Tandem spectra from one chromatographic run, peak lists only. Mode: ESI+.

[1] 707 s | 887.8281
DOMINANT [over 50%] at m/z 749.5207.
MAJOR [20 to 50%] at m/z 226.9510; 494.5659; 750.5174; 751.5209.
MINOR [5 to 20%] at m/z 495.5641; 497.3044; 618.4078; 756.4104; 826.5740; 884.6788; 885.5933; 885.6365; 885.7041.

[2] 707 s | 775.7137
DOMINANT [over 50%] at m/z 494.5622; 642.4200; 710.3983; 772.5737; 773.5270.
MAJOR [20 to 50%] at m/z 95.0845; 230.9900; 243.0793; 497.3083; 517.3566; 638.4118; 771.5904; 772.4005; 773.3763.

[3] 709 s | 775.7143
DOMINANT [over 50%] at m/z 495.2923; 638.4102; 642.4164; 643.4182; 644.4283; 771.5740; 772.5787; 773.3810; 773.5247.
MAJOR [20 to 50%] at m/z 251.1610; 498.3243; 524.3331; 544.4057; 637.4042.

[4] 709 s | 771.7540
DOMINANT [over 50%] at m/z 226.9513; 430.9142; 637.4099.
MAJOR [20 to 50%] at m/z 251.1636; 379.1849; 497.3092; 498.9036; 518.3497; 521.4282; 543.3998; 639.4006; 768.6187; 769.5162; 769.6367.

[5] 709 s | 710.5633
DOMINANT [over 50%] at m/z 642.4177; 644.4227.
MAJOR [20 to 50%] at m/z 643.4255; 645.4344; 708.5134.
MINOR [5 to 20%] at m/z 158.9625; 494.5671; 639.4086; 641.2940; 646.4404; 663.4556; 666.4438; 706.5331; 707.4717.

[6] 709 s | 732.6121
DOMINANT [over 50%] at m/z 664.4560.
MAJOR [20 to 50%] at m/z 494.5669; 665.4590; 728.5081; 729.0120; 729.5201.
MINOR [5 to 20%] at m/z 142.9417; 226.9565; 430.9061; 662.4406; 663.4576; 666.4615; 730.0412; 730.4172.

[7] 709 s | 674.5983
DOMINANT [over 50%] at m/z 208.1400; 226.9445; 292.1948; 324.2233; 395.1952; 420.2100; 432.3299; 540.7960; 555.4713; 571.3654; 619.3721; 640.6844; 661.6712; 672.4203.

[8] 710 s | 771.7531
DOMINANT [over 50%] at m/z 226.9505; 498.8996; 543.4026; 637.4171; 769.4537.
MAJOR [20 to 50%] at m/z 495.2903; 517.3505; 521.4191; 566.8843; 638.4117; 705.4028; 768.6289; 769.4980; 769.6514.

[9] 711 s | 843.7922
DOMINANT [over 50%] at m/z 637.4202; 642.4147; 773.5085; 775.5320.
MAJOR [20 to 50%] at m/z 226.9524; 638.4089; 644.4214; 711.4991; 773.4042; 776.5363; 777.5421; 839.4799; 840.5093; 840.5756.

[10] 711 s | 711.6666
DOMINANT [over 50%] at m/z 642.4133; 643.4158.
MAJOR [20 to 50%] at m/z 644.4277; 645.4269.
MINOR [5 to 20%] at m/z 136.1231; 430.9286; 446.8363; 469.2751; 483.2944; 484.3068; 496.2631; 497.3065; 629.9760; 696.5712.

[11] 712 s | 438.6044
DOMINANT [over 50%] at m/z 220.0944; 268.7409; 286.1975; 330.3120; 336.7168; 371.1515; 436.3322.
MAJOR [20 to 50%] at m/z 50.0388; 185.8817; 214.2529; 266.1505; 306.8958; 372.1617; 436.3724.

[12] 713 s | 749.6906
DOMINANT [over 50%] at m/z 709.3813.
MAJOR [20 to 50%] at m/z 710.3833; 711.3812; 712.3798; 745.5552; 746.5615; 747.5704.
MINOR [5 to 20%] at m/z 109.0985; 469.2775; 493.2737; 494.5656; 495.2893; 497.3062; 498.3120.

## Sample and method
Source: Cyanobacteria
Instrument: maXis
Preparation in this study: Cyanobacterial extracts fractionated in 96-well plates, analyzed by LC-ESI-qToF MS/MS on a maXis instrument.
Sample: method: LC-ESI-qToF MS/MS, maXis
Data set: Cyanobacteria
Accession: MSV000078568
